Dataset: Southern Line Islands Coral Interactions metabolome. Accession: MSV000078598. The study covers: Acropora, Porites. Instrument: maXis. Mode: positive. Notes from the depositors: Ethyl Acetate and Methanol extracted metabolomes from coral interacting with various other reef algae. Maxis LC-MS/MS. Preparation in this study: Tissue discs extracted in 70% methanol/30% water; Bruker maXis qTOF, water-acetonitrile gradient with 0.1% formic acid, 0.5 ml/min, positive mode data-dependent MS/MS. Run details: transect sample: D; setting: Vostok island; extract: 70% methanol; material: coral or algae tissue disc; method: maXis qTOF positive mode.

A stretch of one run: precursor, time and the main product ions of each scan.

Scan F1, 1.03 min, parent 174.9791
156.971 100
138.952 66
120.953 61
99.972 48
168.126 47
99.930 44
152.974 44
152.951 41
172.990 39
140.960 38
116.931 36
140.910 34
158.969 34
95.897 31
92.902 28
162.908 26
159.157 12
159.097 10

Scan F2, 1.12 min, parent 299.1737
220.934 100
164.918 73
158.903 68
200.922 68
106.948 65
136.062 63
137.970 58
160.917 52
202.896 52
196.110 48
189.015 47
203.907 45
278.899 38
266.948 23

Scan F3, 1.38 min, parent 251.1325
234.948 100
216.938 96
105.073 37
118.963 36
205.899 32
115.051 30
162.091 30
194.945 30
201.962 28
158.924 28
198.022 27
182.976 26
213.898 25
152.952 24
198.925 23
235.948 22
199.923 22
144.927 21
248.825 19
172.151 18
99.917 16
158.879 14

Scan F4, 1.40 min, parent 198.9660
138.952 100
176.978 75
156.960 70
116.933 69
140.954 65
174.969 56
138.052 47
158.972 47
110.930 45
144.965 43
171.963 43
169.088 41
122.946 40
170.094 40
120.949 35
138.895 31
174.991 29
194.981 29
143.126 27
106.993 27
157.959 22
158.192 15

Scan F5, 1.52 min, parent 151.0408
134.939 100
149.024 38
116.931 36
146.026 35
122.029 29
132.002 29
90.908 26
124.004 26
123.024 24
110.010 18
103.049 10

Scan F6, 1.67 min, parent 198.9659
138.950 100
120.951 73
156.960 59
116.977 58
105.950 47
176.939 47
168.964 45
114.987 44
134.943 44
151.013 43
124.957 41
147.024 40
174.970 39
134.098 37
133.958 36
139.950 36
140.953 36
158.961 32
139.972 30
176.967 30
164.906 29
160.900 28

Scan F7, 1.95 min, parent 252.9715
198.934 100
234.943 58
235.951 46
216.938 45
105.968 37
162.865 29
232.961 28
161.934 27
171.937 27
208.923 25
216.965 25
155.922 24
164.921 24
236.951 24
199.924 23
200.920 23
238.895 22
139.027 22
165.897 20
150.911 18
234.839 15
202.076 12

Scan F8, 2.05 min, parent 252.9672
198.926 100
234.949 72
185.901 45
252.968 35
217.940 34
216.944 33
156.973 31
248.894 29
91.050 28
107.084 27
120.954 27
180.082 27
218.931 27
201.914 26
158.887 25
199.909 25
152.952 23
235.949 23
210.945 22
183.911 21
199.931 21
139.934 18

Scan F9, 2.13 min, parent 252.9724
198.928 100
216.939 76
234.951 53
183.908 36
150.964 34
135.047 33
117.067 29
218.923 29
182.981 28
209.084 28
213.921 28
216.139 28
212.958 27
192.940 26
200.923 25
139.993 24
199.926 23
208.931 23
203.930 21
236.942 10

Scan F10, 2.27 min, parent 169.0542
134.943 100
133.978 53
88.951 45
152.947 42
116.931 36
98.976 33
137.991 32
152.025 30

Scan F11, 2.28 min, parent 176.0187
138.948 100
106.995 48
156.963 48
122.949 33
148.944 33
88.954 27
57.940 25
120.949 25
120.927 25
134.941 24
139.946 22
131.924 20
116.933 12
142.947 8

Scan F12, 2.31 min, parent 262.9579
244.934 100
239.058 42
192.051 39
172.940 35
185.900 33
226.928 31
261.126 31
242.874 28
233.073 27
215.926 24
216.936 24
229.203 23
198.927 21
246.926 21
204.143 20
205.137 20
146.983 9
213.956 8

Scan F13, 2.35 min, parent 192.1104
134.943 100
136.915 47
86.024 46
150.088 40
124.955 35
154.962 29
46.001 24

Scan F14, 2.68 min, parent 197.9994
138.953 100
174.972 97
156.960 71
158.975 60
127.941 47
157.957 46
116.935 45
124.018 41
120.949 37
133.995 37
136.939 36
160.994 33
150.950 31
106.987 31
119.962 30
113.951 29
122.947 29
91.056 28
134.906 28
153.070 28
132.944 25
152.959 25

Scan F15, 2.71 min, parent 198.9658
174.971 100
138.955 93
156.959 86
176.978 63
141.948 52
156.981 52
116.974 41
101.953 36
140.946 36
190.909 36
96.933 34
106.990 34
122.945 33
65.068 30
138.919 30
158.960 29
120.961 28
158.977 28
155.985 27
175.052 10
53.017 5
176.831 5

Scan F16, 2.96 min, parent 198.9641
156.960 100
176.977 75
134.938 61
137.025 53
145.102 48
174.975 48
81.058 45
116.931 45
158.972 45
175.982 43
124.964 42
138.947 40
170.057 39
138.968 37
109.995 35
154.987 33
123.964 32
140.947 30
106.992 28
139.953 28
122.945 27
175.201 25

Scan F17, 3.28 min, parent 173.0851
156.963 100
138.952 83
120.957 42
140.946 36
90.904 32
92.900 28
116.931 27
139.953 27
134.913 26
167.951 23
152.971 16
118.924 14
124.970 11
152.944 11

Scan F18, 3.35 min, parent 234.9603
216.942 100
213.939 64
168.972 63
165.938 61
136.920 60
150.969 59
198.925 59
158.932 57
117.071 56
184.967 55
182.919 53
215.955 53
118.062 52
166.965 47
173.957 39
196.942 39
164.967 37
200.926 37
133.951 36
156.973 36
183.906 35
185.936 35

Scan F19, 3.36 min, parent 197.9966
138.951 100
174.974 62
140.953 58
158.966 38
120.953 34
154.957 32
103.899 29
106.992 29
144.960 27
192.983 27
172.951 26
192.932 26
100.934 26
176.973 25
157.960 24
101.950 22
46.053 21
115.056 21
122.947 21
189.062 21
156.964 20
139.950 19

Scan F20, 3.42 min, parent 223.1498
156.971 100
116.934 46
131.050 42
174.988 41
101.951 39
146.908 37
134.935 35
144.922 35
158.919 35
104.957 34
182.936 34
180.949 31
213.081 30
138.963 29
148.944 29
114.955 26
170.068 26
155.019 23
220.900 22
197.784 20
120.951 16

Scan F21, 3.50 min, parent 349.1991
273.121 100
222.940 64
282.890 61
167.130 60
235.089 56
140.137 55
220.882 53
277.924 53
197.941 51
181.045 49
205.126 49
333.013 49
305.103 48
197.090 47
302.924 47
234.071 43
210.867 42
274.893 42
200.117 40
235.041 36
136.923 30
273.042 26

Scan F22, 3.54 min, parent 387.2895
205.130 100
206.131 41
304.899 38
275.082 31
282.115 31
325.860 29
121.101 28
297.895 28
290.908 25
359.886 25
207.135 25
236.074 25
266.059 25
244.901 24
344.209 24
349.890 24
181.102 24
93.025 23
255.154 23
321.906 23
178.120 22
196.100 22

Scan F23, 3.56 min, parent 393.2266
265.034 100
331.119 81
375.086 77
312.124 76
279.885 74
149.019 71
272.190 68
271.170 65
338.868 65
248.835 58
281.116 56
336.162 56
272.933 55
329.885 53
363.079 53
164.998 52
387.342 45
295.016 40
140.139 39
149.097 39
191.082 37
253.050 35

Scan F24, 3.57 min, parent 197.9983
174.970 100
156.960 91
116.975 52
162.129 48
165.144 48
132.025 42
138.040 42
138.956 36
157.068 36
158.964 35
120.978 34
180.946 34
194.181 34
140.965 33
117.978 33
125.004 31
107.082 30
175.980 30
105.069 30
106.991 29
120.951 28
116.925 27

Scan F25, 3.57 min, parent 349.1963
254.852 100
189.070 91
246.870 85
253.883 82
324.237 77
300.362 75
320.361 74
309.916 72
187.072 71
161.084 66
278.917 66
201.931 63
194.903 62
185.098 60
153.018 57
194.875 57
320.824 57
96.090 55
148.114 55
178.117 55
221.993 55
224.923 55

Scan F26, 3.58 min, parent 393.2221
123.077 100
149.023 94
348.320 94
120.077 93
144.025 91
163.112 87
233.898 87
151.026 78
183.027 74
315.357 74
107.078 70
298.864 63
297.139 59
105.067 57
284.016 56
354.843 54
391.218 46
194.814 44
194.995 37
219.934 33
299.845 33
338.823 22

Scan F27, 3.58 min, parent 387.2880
205.131 100
178.120 46
344.360 33
334.387 32
206.133 29
118.094 27
305.354 27
292.849 26
342.818 26
313.025 25
131.959 23
135.937 22
282.870 21
300.797 21
133.012 20
229.050 20
216.072 19
277.108 19
237.126 19
284.838 18
359.119 18
223.133 15

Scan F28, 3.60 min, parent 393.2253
160.078 100
331.906 91
336.081 86
114.091 83
391.143 81
268.907 79
167.032 76
354.843 76
204.070 71
215.131 69
222.987 69
317.893 67
274.062 66
86.875 62
173.126 62
157.095 59
367.904 59
149.017 57
248.082 55
377.216 53
276.867 52
350.958 52

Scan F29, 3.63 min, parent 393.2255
276.820 100
332.841 98
183.089 87
277.914 87
205.131 85
337.886 85
262.863 83
140.143 81
172.028 81
226.922 81
298.936 81
336.358 81
137.092 79
243.873 79
134.096 77
272.095 75
264.068 73
120.079 71
254.890 69
149.019 67
375.161 67
212.105 63

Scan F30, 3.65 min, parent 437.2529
111.115 100
268.936 98
137.090 96
313.032 89
405.169 89
353.878 80
213.013 78
313.828 76
381.865 74
435.219 74
133.102 72
384.034 67
305.169 65
433.123 65
319.801 59
341.120 59
301.837 54
347.120 43
337.743 26

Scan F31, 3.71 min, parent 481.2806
177.061 100
166.163 85
240.087 78
219.066 76
148.056 75
163.035 73
379.170 73
209.073 71
256.867 71
293.097 62
398.852 62
440.236 62
448.826 55
479.159 55
154.017 53
234.101 53
272.844 53
346.953 53
389.177 51
445.207 51
304.870 49
423.833 49

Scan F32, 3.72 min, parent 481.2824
404.165 100
358.365 89
327.356 77
387.303 75
338.923 74
375.194 74
263.125 70
319.236 69
330.880 69
188.035 64
124.988 62
220.152 62
254.074 61
270.243 61
286.184 61
293.176 61
357.891 61
407.224 61
205.135 59
479.274 59
233.147 57
356.074 56

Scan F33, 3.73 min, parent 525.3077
397.415 100
388.891 86
337.331 84
351.899 84
146.096 80
310.955 79
431.089 79
455.319 79
479.186 75
410.779 73
416.848 70
370.819 66
321.841 62
413.275 62
204.138 61
298.142 59
377.913 59
121.089 57
129.100 57
353.398 57
370.436 57
428.160 57

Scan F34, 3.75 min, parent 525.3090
432.002 100
340.864 91
443.228 85
284.113 83
459.972 83
334.118 81
372.304 81
460.908 79
163.799 75
406.345 72
450.321 70
421.215 68
414.028 66
319.133 64
230.096 62
217.018 60
185.165 59
375.155 59
477.128 59
332.802 55
339.894 55
237.126 53

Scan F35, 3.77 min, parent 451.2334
259.070 100
393.211 98
205.132 96
251.160 89
271.180 84
312.877 84
320.200 82
426.859 80
280.105 75
315.007 73
270.296 71
341.243 71
259.102 64
394.247 64
368.878 62
427.373 62
358.802 61
371.160 61
269.923 59
280.889 59
394.212 59
141.145 57

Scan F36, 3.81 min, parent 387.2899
205.130 100
318.042 18
110.914 16
76.876 16
173.095 15
188.024 15
229.152 15
199.172 15
332.853 15
289.873 14
295.898 13
296.885 13
292.910 12
277.101 12
331.119 12
315.195 12
178.119 11
179.122 11
294.336 11
354.888 11
255.889 11
385.292 11

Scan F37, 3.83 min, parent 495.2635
269.135 100
414.105 84
314.841 79
467.159 79
195.098 77
234.050 75
350.869 75
388.989 73
320.828 68
391.927 66
492.276 66
409.831 64
353.379 63
438.230 63
240.877 61
275.104 61
412.810 57
455.212 57
284.872 54
353.248 54
388.075 54
427.336 54

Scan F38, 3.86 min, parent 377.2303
295.881 100
220.090 78
283.356 77
348.193 77
109.066 74
168.083 71
170.094 69
291.858 65
232.891 63
358.874 63
375.155 63
159.010 60
107.082 58
121.083 57
329.867 57
256.089 55
197.121 54
269.315 51
315.205 51
175.125 48
180.941 48
334.871 48

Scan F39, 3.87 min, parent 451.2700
287.934 100
449.198 92
116.040 78
248.154 76
303.954 72
265.851 70
120.080 68
379.113 66
349.183 65
359.252 65
108.991 64
331.199 64
177.088 61
205.052 61
318.877 59
434.866 58
388.255 57
287.823 55
178.896 54
127.051 53
268.121 53
449.241 53

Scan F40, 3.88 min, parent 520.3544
133.089 100
422.814 36
178.119 34
291.087 34
257.103 30
341.198 30
281.105 28
282.877 28
177.114 27
179.112 27
334.842 27
129.048 26
387.914 26
416.839 26
337.104 25
337.246 25
474.869 25
203.101 25
413.846 25
435.214 25
205.120 24
400.365 24

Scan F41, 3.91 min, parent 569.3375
473.980 100
371.144 98
195.031 91
524.421 84
362.863 80
433.426 77
395.204 75
361.987 71
259.194 66
319.108 66
170.068 64
217.112 63
386.872 63
438.805 61
544.626 61
466.698 59
567.302 57
248.919 54
567.349 54
490.290 52
213.005 50
295.210 48

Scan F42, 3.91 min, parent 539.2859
537.282 100
386.901 94
369.895 78
387.181 71
437.230 65
351.798 63
118.978 59
366.325 57
395.469 57
422.896 57
426.801 57
428.872 57
450.815 56
388.079 54
334.139 53
336.855 53
273.153 51
306.869 51
259.105 50
330.829 49
537.246 47
314.167 46

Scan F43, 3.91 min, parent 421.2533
419.218 100
209.122 61
251.050 55
296.206 55
262.873 54
114.093 52
313.212 51
277.815 49
276.006 48
341.831 48
349.167 48
279.220 46
419.265 43
346.187 42
391.186 42
244.166 40
149.019 38
234.126 38
250.930 36
256.169 36
332.878 36
380.870 36

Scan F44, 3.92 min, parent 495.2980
493.269 100
430.807 98
493.218 95
446.283 89
262.854 84
205.097 82
356.863 75
422.818 75
213.098 70
90.062 69
438.830 69
412.794 66
167.106 64
275.137 62
379.004 62
157.158 59
157.070 57
358.828 57
141.144 56
201.081 56
361.049 54
393.208 54

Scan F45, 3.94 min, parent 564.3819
133.082 100
431.754 46
403.313 45
134.091 42
48.910 40
421.019 36
434.281 36
360.780 35
415.280 35
515.471 35
507.844 33
447.739 32
239.141 30
540.796 30
457.253 29
547.314 28
388.200 28
548.334 28
381.220 27
415.240 27
427.760 27
454.783 27

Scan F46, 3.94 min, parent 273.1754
216.936 100
185.118 85
146.910 72
187.083 68
209.949 65
234.951 63
162.096 62
186.122 59
182.024 58
165.976 54
119.039 53
208.955 53
101.949 51
184.112 51
210.855 51
120.077 50
190.939 50
212.062 50
268.851 50
131.011 49
150.015 49
154.066 49

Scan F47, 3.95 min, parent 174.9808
138.951 100
115.969 54
105.028 49
146.973 48
97.955 46
158.050 45
145.949 42
124.073 40
147.983 38
166.955 38
138.898 37
139.953 35
158.957 32
140.955 31
156.958 31
102.053 29
134.941 29
122.945 20
111.018 15

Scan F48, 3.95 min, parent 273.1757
185.116 100
184.117 51
183.920 30
234.952 30
208.920 29
246.939 27
186.123 26
129.139 25
198.932 25
199.096 25
216.941 25
182.933 24
268.874 24
175.143 23
198.125 23
107.090 22
118.961 22
124.988 22
113.984 21
195.103 21
107.074 20
159.067 20

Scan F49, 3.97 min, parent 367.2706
185.113 100
246.148 30
183.194 24
172.083 23
246.983 23
330.128 23
129.868 23
271.170 23
339.219 23
164.942 22
299.008 22
331.181 22
134.941 22
271.134 22
186.112 21
356.965 21
183.146 20
291.114 20
205.130 19
250.943 19
358.900 19
160.925 18

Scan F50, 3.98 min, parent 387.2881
205.130 100
178.119 22
206.131 17
204.121 4
234.044 4
338.883 4
212.933 4
175.146 4
324.862 4
341.224 4
120.082 3
321.880 3
256.909 3
59.947 3
175.850 3
150.093 3
273.141 3
229.113 3
241.870 3
285.145 3
290.161 3
101.056 3

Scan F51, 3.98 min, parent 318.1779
205.127 100
260.058 85
193.104 84
269.930 82
206.129 81
245.933 78
256.893 72
214.936 71
102.057 63
271.922 63
253.919 62
256.102 62
212.144 60
260.909 60
178.119 57
215.838 57
252.071 57
266.907 57
259.929 56
133.095 53
257.126 53
258.270 53

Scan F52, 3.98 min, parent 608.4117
133.087 100
175.094 96
367.317 96
503.812 93
402.962 91
265.181 88
376.147 88
134.088 86
477.519 82
178.114 79
518.100 79
131.066 77
177.111 77
591.360 77
547.319 75
289.148 74
355.189 74
389.814 72
398.098 72
390.840 70
331.134 67
415.244 63

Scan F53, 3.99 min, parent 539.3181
451.496 100
511.440 94
491.001 92
468.826 90
424.470 86
173.100 84
267.105 84
343.873 84
537.251 82
398.178 80
411.844 73
468.886 73
537.294 73
140.146 71
236.872 69
321.202 69
467.215 69
441.152 67
521.149 67
536.233 67
493.306 65
298.799 61

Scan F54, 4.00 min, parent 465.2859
412.287 100
463.242 72
183.119 59
101.068 55
158.075 51
370.865 49
230.109 46
330.979 46
381.372 46
120.079 44
321.240 44
209.128 43
135.066 42
413.271 42
159.120 42
199.147 39
315.863 39
145.059 37
337.258 37
383.977 37
211.151 35
275.121 35

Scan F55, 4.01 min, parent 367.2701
185.116 100
183.148 26
314.020 22
311.858 21
205.098 20
339.858 20
186.113 19
261.240 19
99.987 18
156.137 18
296.844 18
327.148 18
136.083 17
205.131 17
307.846 17
149.095 16
334.409 16
314.245 16
232.904 16
278.031 16
279.892 16
282.914 16

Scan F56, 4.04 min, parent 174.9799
156.960 100
173.001 48
138.949 41
157.016 40
130.075 38
83.902 36
154.985 34
139.034 32
107.084 32
135.923 32
158.967 32
170.960 32
120.932 30
119.027 29
144.080 29
122.950 27
128.062 26
152.952 24
174.978 23
141.102 19

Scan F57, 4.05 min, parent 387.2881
205.130 100
178.119 21
206.132 13
335.841 3
196.128 3
334.883 3
149.023 3
158.904 3
197.933 3
223.145 3
367.263 2
224.154 2
207.133 2
57.995 2
118.914 2
205.167 2
342.218 2
368.179 2
146.826 2
179.123 2
295.899 2
232.913 2

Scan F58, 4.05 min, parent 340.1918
311.085 100
254.849 96
300.918 93
308.381 93
337.667 93
168.112 91
140.139 84
292.900 84
293.780 84
177.112 80
178.117 80
228.063 78
307.113 76
307.877 76
201.126 75
320.889 75
169.068 73
198.187 73
230.946 73
279.120 73
239.114 71
191.170 69

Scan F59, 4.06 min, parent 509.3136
507.275 100
320.258 79
340.225 75
396.876 72
421.155 66
328.900 64
203.053 62
499.270 62
352.871 61
428.873 61
469.831 61
362.159 57
419.286 57
179.118 56
380.805 56
327.216 52
431.825 51
447.807 48
187.143 46
468.804 44
474.259 44
355.151 41

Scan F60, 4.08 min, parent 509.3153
347.885 100
420.831 94
208.096 85
217.130 85
238.978 85
402.834 85
466.879 85
329.231 83
507.312 83
215.049 81
352.926 81
329.141 77
486.038 77
339.087 75
311.295 74
392.987 72
433.041 72
181.984 70
264.163 68
285.286 68
325.167 68
112.990 64

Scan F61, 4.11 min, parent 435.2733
253.137 100
312.121 65
193.087 63
331.224 63
362.859 63
211.133 61
325.658 60
415.183 60
317.191 56
433.302 53
276.936 52
185.114 51
219.075 48
251.116 48
252.114 48
304.141 48
250.168 47
313.208 47
112.084 46
141.026 46
205.131 46
158.924 44

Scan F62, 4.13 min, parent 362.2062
183.147 100
156.137 43
205.128 9
133.084 9
289.148 7
197.124 6
205.183 5
328.405 5
102.069 5
173.166 5
188.108 5
185.939 5
336.166 5
356.920 5
182.868 5
288.843 5
306.893 5
248.942 4
112.152 4
201.070 4
271.839 4
231.151 4

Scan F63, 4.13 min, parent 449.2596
258.101 100
276.109 65
285.111 42
267.107 35
240.091 34
138.127 23
250.105 21
288.881 21
225.142 20
209.079 19
315.852 19
358.388 19
266.929 19
277.117 19
328.845 19
265.118 18
320.322 18
297.122 18
307.186 18
447.222 18
394.868 17
129.891 17
